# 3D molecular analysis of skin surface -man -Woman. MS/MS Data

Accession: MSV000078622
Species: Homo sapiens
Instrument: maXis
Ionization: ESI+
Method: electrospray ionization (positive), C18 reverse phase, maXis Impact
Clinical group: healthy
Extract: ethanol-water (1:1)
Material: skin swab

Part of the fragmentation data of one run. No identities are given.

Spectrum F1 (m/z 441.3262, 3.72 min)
339.1163 , 1.000
123.0441 , 0.936
209.0865 , 0.873
373.0664 , 0.772
423.2169 , 0.772
264.9627 , 0.747
400.1031 , 0.683
129.0741 , 0.620
379.1171 , 0.620
422.9573 , 0.620
216.8733 , 0.607
439.2697 , 0.607
210.1167 , 0.595
262.1008 , 0.595
334.6723 , 0.557
352.1342 , 0.557
406.8189 , 0.557
402.1288 , 0.544
291.1003 , 0.531
382.2579 , 0.531
403.2468 , 0.531
421.0851 , 0.531

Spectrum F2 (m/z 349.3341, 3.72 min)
297.1884 , 1.000
170.9864 , 0.958
347.1768 , 0.937
239.0812 , 0.915
273.9842 , 0.915
320.1276 , 0.915
200.0332 , 0.873
313.1583 , 0.745
102.9801 , 0.724
347.1448 , 0.702
291.1172 , 0.660
331.2484 , 0.660
218.1705 , 0.639
210.9714 , 0.617
262.1491 , 0.596
347.3302 , 0.575
347.6566 , 0.468
311.1626 , 0.404
278.1499 , 0.383
277.1519 , 0.362
258.1023 , 0.298
304.0260 , 0.234

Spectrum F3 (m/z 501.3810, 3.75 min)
441.1503 , 1.000
442.1535 , 0.326
459.1598 , 0.223
443.1493 , 0.159
335.9111 , 0.157
93.9996 , 0.132
258.1342 , 0.123
410.9955 , 0.123
221.0425 , 0.120
285.1693 , 0.118
205.0881 , 0.115
313.9205 , 0.115
403.4626 , 0.113
417.1256 , 0.113
399.6627 , 0.108
175.1011 , 0.103
397.2636 , 0.103
170.0822 , 0.100
306.9335 , 0.100
498.2646 , 0.100
487.2048 , 0.098
191.0987 , 0.096

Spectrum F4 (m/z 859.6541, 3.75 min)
441.1516 , 1.000
482.1932 , 0.282
442.1707 , 0.240
358.2280 , 0.208
478.0686 , 0.163
135.0049 , 0.160
131.0483 , 0.157
209.0797 , 0.151
445.1761 , 0.147
426.1347 , 0.141
455.0672 , 0.141
710.7158 , 0.141
526.0372 , 0.131
693.1452 , 0.131
856.2554 , 0.131
336.0935 , 0.128
413.1241 , 0.128
375.1524 , 0.125
634.3591 , 0.125
648.1249 , 0.125
457.1197 , 0.122
615.2208 , 0.122

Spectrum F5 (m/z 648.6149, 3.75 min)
645.8760 , 1.000
120.9416 , 0.880
645.6552 , 0.880
571.8412 , 0.687
337.1403 , 0.674
161.1815 , 0.663
326.0971 , 0.650
228.1394 , 0.639
637.3617 , 0.639
372.1446 , 0.626
310.6854 , 0.590
646.3829 , 0.590
335.1530 , 0.566
336.1409 , 0.554
319.1102 , 0.542
513.1876 , 0.542
327.1220 , 0.518
457.1325 , 0.518
235.1348 , 0.506
459.1470 , 0.494
619.2102 , 0.494
315.1097 , 0.482

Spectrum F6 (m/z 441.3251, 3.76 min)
439.2238 , 1.000
439.2486 , 0.613
269.1119 , 0.488
293.0797 , 0.481
124.0800 , 0.473
295.8317 , 0.442
144.0809 , 0.434
166.0889 , 0.426
168.1029 , 0.426
426.3733 , 0.426
254.1410 , 0.411
122.0668 , 0.403
199.1253 , 0.395
225.1082 , 0.395
347.9315 , 0.395
158.1044 , 0.388
322.1210 , 0.388
217.0464 , 0.380
194.1449 , 0.364
408.1125 , 0.364
177.1094 , 0.357
298.1120 , 0.357

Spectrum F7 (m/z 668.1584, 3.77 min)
664.0627 , 1.000
203.0672 , 0.899
242.0441 , 0.899
354.1349 , 0.899
644.1952 , 0.864
247.1320 , 0.813
639.3560 , 0.813
608.2230 , 0.797
247.9930 , 0.780
353.0985 , 0.780
351.1997 , 0.763
658.7406 , 0.763
143.1037 , 0.746
582.1801 , 0.729
262.0687 , 0.712
339.1210 , 0.712
578.0536 , 0.712
606.9772 , 0.695
151.0738 , 0.678
161.0629 , 0.678
233.0769 , 0.678
249.1412 , 0.678

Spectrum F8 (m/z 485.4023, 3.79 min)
149.0580 , 1.000
357.1294 , 0.982
470.9733 , 0.982
287.1014 , 0.946
313.0962 , 0.946
466.2609 , 0.891
313.1913 , 0.855
182.0515 , 0.818
349.1536 , 0.818
167.0699 , 0.800
301.1671 , 0.763
245.0874 , 0.745
251.1206 , 0.745
263.0521 , 0.745
411.2661 , 0.745
241.1070 , 0.709
483.1552 , 0.691
317.0839 , 0.654
311.0750 , 0.636
400.0807 , 0.636
464.3123 , 0.618
310.1141 , 0.600

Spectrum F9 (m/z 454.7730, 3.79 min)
221.1372 , 1.000
452.2721 , 0.776
266.1626 , 0.584
168.1106 , 0.394
314.8662 , 0.377
298.1635 , 0.355
452.9179 , 0.344
165.0648 , 0.339
176.0583 , 0.323
134.0835 , 0.312
199.1225 , 0.312
243.1436 , 0.306
177.0577 , 0.290
265.1609 , 0.290
418.2665 , 0.284
177.1078 , 0.279
190.1126 , 0.279
276.1525 , 0.251
125.9175 , 0.246
133.0881 , 0.246
362.0497 , 0.240
431.0370 , 0.235

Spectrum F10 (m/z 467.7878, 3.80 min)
462.2572 , 1.000
460.2778 , 0.960
307.1219 , 0.894
254.1473 , 0.829
465.3014 , 0.802
134.9747 , 0.789
166.1505 , 0.710
185.0952 , 0.710
285.1795 , 0.697
146.0945 , 0.671
159.1971 , 0.671
373.9472 , 0.644
354.0900 , 0.618
447.9347 , 0.618
453.1381 , 0.592
461.9229 , 0.592
199.1281 , 0.579
249.1537 , 0.566
295.1544 , 0.566
335.1860 , 0.566
451.2594 , 0.566
175.0906 , 0.552

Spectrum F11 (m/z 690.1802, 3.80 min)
687.4366 , 1.000
645.1450 , 0.853
646.2472 , 0.840
107.0849 , 0.800
146.0656 , 0.773
357.1256 , 0.720
381.1826 , 0.707
177.0524 , 0.693
265.0924 , 0.693
459.5055 , 0.693
640.7755 , 0.693
671.2195 , 0.680
617.1030 , 0.667
675.2311 , 0.667
612.1846 , 0.653
146.0993 , 0.640
239.1213 , 0.640
474.1309 , 0.640
672.2715 , 0.600
377.1555 , 0.586
511.0984 , 0.586
525.1662 , 0.586

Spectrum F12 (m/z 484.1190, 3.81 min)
481.9203 , 1.000
482.2816 , 0.803
227.0708 , 0.556
248.0963 , 0.539
235.7944 , 0.530
477.2580 , 0.521
482.2315 , 0.513
253.1300 , 0.461
254.1758 , 0.444
436.4615 , 0.444
240.1069 , 0.436
475.2666 , 0.427
476.9272 , 0.427
206.1124 , 0.419
330.0979 , 0.419
233.1315 , 0.410
269.0759 , 0.402
407.3972 , 0.393
189.9205 , 0.385
276.1557 , 0.385
394.2039 , 0.385
481.2282 , 0.376

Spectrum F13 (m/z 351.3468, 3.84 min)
349.2010 , 1.000
291.1276 , 0.789
283.1335 , 0.718
172.0759 , 0.704
309.1688 , 0.704
303.0348 , 0.690
307.1812 , 0.690
331.2595 , 0.690
225.0425 , 0.648
312.0760 , 0.634
333.2034 , 0.634
339.9386 , 0.634
349.1574 , 0.634
308.3366 , 0.620
183.0947 , 0.606
197.0474 , 0.606
163.0717 , 0.592
197.0781 , 0.592
137.1378 , 0.563
167.0700 , 0.563
287.0846 , 0.563
299.2055 , 0.563

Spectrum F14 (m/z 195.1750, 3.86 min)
193.0836 , 1.000
154.8738 , 0.628
161.0663 , 0.628
77.0597 , 0.553
133.0975 , 0.553
135.0073 , 0.489
150.0535 , 0.489
193.1207 , 0.468
152.0613 , 0.436
154.9704 , 0.425
177.0857 , 0.415
128.9998 , 0.362
162.0343 , 0.351
124.9395 , 0.308

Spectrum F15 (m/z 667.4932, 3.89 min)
253.1244 , 1.000
633.1588 , 0.877
184.0738 , 0.861
393.0916 , 0.861
295.0902 , 0.754
219.0684 , 0.738
578.2320 , 0.723
594.1782 , 0.723
327.1194 , 0.708
581.3655 , 0.708
582.1910 , 0.692
140.0484 , 0.677
237.0862 , 0.661
433.1144 , 0.661
223.0237 , 0.631
335.1772 , 0.631
285.0559 , 0.600
313.1005 , 0.585
353.1367 , 0.554
250.1762 , 0.538
425.1056 , 0.538
579.1127 , 0.538

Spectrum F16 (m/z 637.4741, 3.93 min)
592.5307 , 1.000
344.7294 , 0.965
328.1533 , 0.948
262.0663 , 0.931
435.8813 , 0.897
250.2645 , 0.879
357.0666 , 0.845
635.3698 , 0.845
297.0694 , 0.793
587.6873 , 0.793
266.8846 , 0.776
369.2764 , 0.776
207.0999 , 0.759
354.1997 , 0.759
173.0592 , 0.742
410.2148 , 0.742
453.2497 , 0.742
207.1314 , 0.724
442.1099 , 0.724
517.4808 , 0.707
325.8792 , 0.690
551.3319 , 0.690

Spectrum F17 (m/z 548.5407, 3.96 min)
287.1791 , 1.000
199.1216 , 0.962
221.1392 , 0.867
117.0893 , 0.771
177.1124 , 0.771
520.0148 , 0.600
243.1534 , 0.552
400.2656 , 0.514
521.3179 , 0.514
203.0823 , 0.476
310.1225 , 0.467
475.1128 , 0.467
189.0887 , 0.457
205.0436 , 0.448
270.0834 , 0.448
403.1490 , 0.448
103.0695 , 0.428
133.0864 , 0.428
177.0452 , 0.428
371.1414 , 0.428
122.0278 , 0.409
208.1008 , 0.409

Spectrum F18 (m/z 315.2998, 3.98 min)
135.0033 , 1.000
313.2230 , 0.939
162.1035 , 0.862
181.0848 , 0.785
245.1045 , 0.785
97.0201 , 0.754
295.1299 , 0.754
209.1142 , 0.739
243.1490 , 0.723
217.1035 , 0.677
240.1393 , 0.677
240.9973 , 0.677
257.0342 , 0.677
135.1190 , 0.646
133.0683 , 0.600
149.0589 , 0.600
279.1915 , 0.600
313.2567 , 0.600
148.0767 , 0.585
250.8763 , 0.585
269.1854 , 0.585
191.0780 , 0.570

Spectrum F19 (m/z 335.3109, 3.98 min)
263.0667 , 1.000
246.0837 , 0.927
231.0717 , 0.873
170.8134 , 0.818
275.0807 , 0.818
175.1102 , 0.764
239.0490 , 0.746
135.0126 , 0.691
133.1027 , 0.673
201.0518 , 0.673
277.1306 , 0.673
333.2013 , 0.673
319.0840 , 0.636
253.1475 , 0.600
275.1500 , 0.491
333.1646 , 0.436
317.1214 , 0.109

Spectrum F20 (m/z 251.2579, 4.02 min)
249.1452 , 1.000
221.0972 , 0.539
232.0665 , 0.529
217.1239 , 0.491
83.1132 , 0.471
234.1533 , 0.471
129.0139 , 0.452
157.1585 , 0.413
177.0508 , 0.394
170.0121 , 0.365
185.0314 , 0.356
233.1390 , 0.356
207.1664 , 0.327
128.9845 , 0.317
191.1027 , 0.308
198.8009 , 0.298
222.1369 , 0.289
159.1228 , 0.279
231.0262 , 0.279
175.1127 , 0.240
244.0899 , 0.173
113.9628 , 0.144

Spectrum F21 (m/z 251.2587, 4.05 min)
249.1466 , 1.000
173.0987 , 0.484
115.0271 , 0.468
230.0922 , 0.421
232.0804 , 0.405
189.0476 , 0.389
208.1380 , 0.381
125.0977 , 0.365
137.1291 , 0.365
128.9843 , 0.325
148.9857 , 0.325
192.0801 , 0.325
233.1441 , 0.325
237.0438 , 0.325
133.1024 , 0.309
164.0776 , 0.302
189.9022 , 0.294
231.0802 , 0.294
223.0122 , 0.286
227.0598 , 0.278
101.8489 , 0.191
231.1498 , 0.087

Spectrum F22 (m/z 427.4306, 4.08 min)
411.0333 , 1.000
221.1380 , 0.859
393.0880 , 0.687
411.2633 , 0.656
147.0803 , 0.625
323.1299 , 0.625
204.0956 , 0.609
384.2226 , 0.609
425.2454 , 0.609
333.7423 , 0.578
409.1958 , 0.578
425.2106 , 0.547
183.0360 , 0.531
275.1293 , 0.531
321.2084 , 0.468
412.3495 , 0.468
315.1003 , 0.453
383.2014 , 0.453
412.1677 , 0.437
387.3923 , 0.422
400.0739 , 0.391
337.1315 , 0.312

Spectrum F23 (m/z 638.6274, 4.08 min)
177.1085 , 1.000
265.1654 , 0.970
636.3707 , 0.922
636.7135 , 0.863
221.1528 , 0.598
441.7710 , 0.578
133.0855 , 0.569
385.1280 , 0.569
440.1372 , 0.549
137.0637 , 0.520
588.0298 , 0.510
506.2666 , 0.500
102.0718 , 0.480
387.2513 , 0.480
221.1340 , 0.461
571.5055 , 0.461
635.2890 , 0.461
636.2135 , 0.461
124.0804 , 0.451
274.1697 , 0.451
309.1862 , 0.451
417.1696 , 0.451

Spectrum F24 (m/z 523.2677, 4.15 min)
177.1106 , 1.000
199.1280 , 0.921
221.1400 , 0.771
521.2963 , 0.567
521.5334 , 0.536
279.1730 , 0.488
146.0896 , 0.457
287.1451 , 0.457
421.7387 , 0.449
512.0659 , 0.449
188.0999 , 0.441
310.0965 , 0.441
323.8767 , 0.441
123.0470 , 0.433
309.2001 , 0.433
387.1364 , 0.433
168.1105 , 0.417
209.0711 , 0.417
331.1869 , 0.417
265.1562 , 0.409
380.6995 , 0.409
360.8692 , 0.402

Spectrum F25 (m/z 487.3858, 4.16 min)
485.2282 , 1.000
325.1467 , 0.655
225.8999 , 0.527
133.0880 , 0.509
375.1486 , 0.464
119.0888 , 0.446
322.1208 , 0.446
325.2066 , 0.446
416.1225 , 0.446
392.1364 , 0.427
179.0702 , 0.418
131.0506 , 0.409
227.1187 , 0.391
425.1783 , 0.382
125.0994 , 0.373
249.0594 , 0.373
205.0768 , 0.364
370.1321 , 0.364
309.1022 , 0.354
386.9211 , 0.354
472.3041 , 0.354
319.1422 , 0.345

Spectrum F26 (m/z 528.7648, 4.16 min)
177.1106 , 1.000
287.1654 , 0.924
288.1846 , 0.879
317.6935 , 0.879
281.1613 , 0.863
285.8586 , 0.863
154.0599 , 0.848
323.8624 , 0.833
516.0630 , 0.818
155.1014 , 0.788
232.1148 , 0.788
347.9350 , 0.788
283.0931 , 0.757
379.6559 , 0.757
413.9335 , 0.727
523.0660 , 0.727
107.0869 , 0.712
413.1646 , 0.712
245.1465 , 0.697
473.4810 , 0.697
291.0426 , 0.682
325.0954 , 0.682

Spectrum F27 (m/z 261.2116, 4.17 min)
112.0626 , 1.000
207.0621 , 1.000
176.0161 , 0.907
125.0950 , 0.889
157.0878 , 0.852
171.1011 , 0.834
203.0701 , 0.834
153.0318 , 0.796
213.7959 , 0.796
134.9424 , 0.778
191.0878 , 0.778
242.0379 , 0.778
102.0313 , 0.759
217.0669 , 0.759
257.1220 , 0.759
176.9439 , 0.741
240.1564 , 0.722
184.9951 , 0.704
147.0895 , 0.685
155.9452 , 0.630
245.2245 , 0.556
247.2197 , 0.482

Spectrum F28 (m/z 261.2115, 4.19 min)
175.8816 , 1.000
153.0782 , 0.923
169.0124 , 0.862
184.1060 , 0.785
128.9907 , 0.754
210.1257 , 0.754
259.0946 , 0.754
207.0250 , 0.739
167.0779 , 0.723
215.1103 , 0.708
130.0800 , 0.661
259.0242 , 0.646
166.1891 , 0.631
259.1170 , 0.615
204.0980 , 0.585
179.0439 , 0.523
251.0704 , 0.523
259.2035 , 0.385
188.9568 , 0.354
139.0249 , 0.277
139.1070 , 0.277

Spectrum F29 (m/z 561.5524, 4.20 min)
331.1921 , 1.000
188.1044 , 0.816
287.1711 , 0.798
256.7745 , 0.596
540.6603 , 0.578
302.1732 , 0.550
257.8156 , 0.542
340.2215 , 0.532
395.9090 , 0.495
561.5536 , 0.495
265.1721 , 0.486
559.2938 , 0.477
331.8504 , 0.459
368.1562 , 0.459
117.0910 , 0.449
204.0412 , 0.440
102.0676 , 0.431
177.1059 , 0.431
374.8756 , 0.431
399.1464 , 0.413
395.2046 , 0.404

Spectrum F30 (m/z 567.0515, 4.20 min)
243.1552 , 1.000
565.3203 , 0.983
133.0824 , 0.956
177.1104 , 0.929
565.3681 , 0.929
561.5803 , 0.646
564.9445 , 0.584
564.3629 , 0.575
276.1579 , 0.566
529.6451 , 0.558
155.0991 , 0.540
243.2097 , 0.522
352.2021 , 0.522
168.1005 , 0.513
147.0172 , 0.496
199.1262 , 0.487
565.0911 , 0.487
544.6770 , 0.478
221.1365 , 0.469
287.1689 , 0.469
232.1247 , 0.460
338.8523 , 0.460
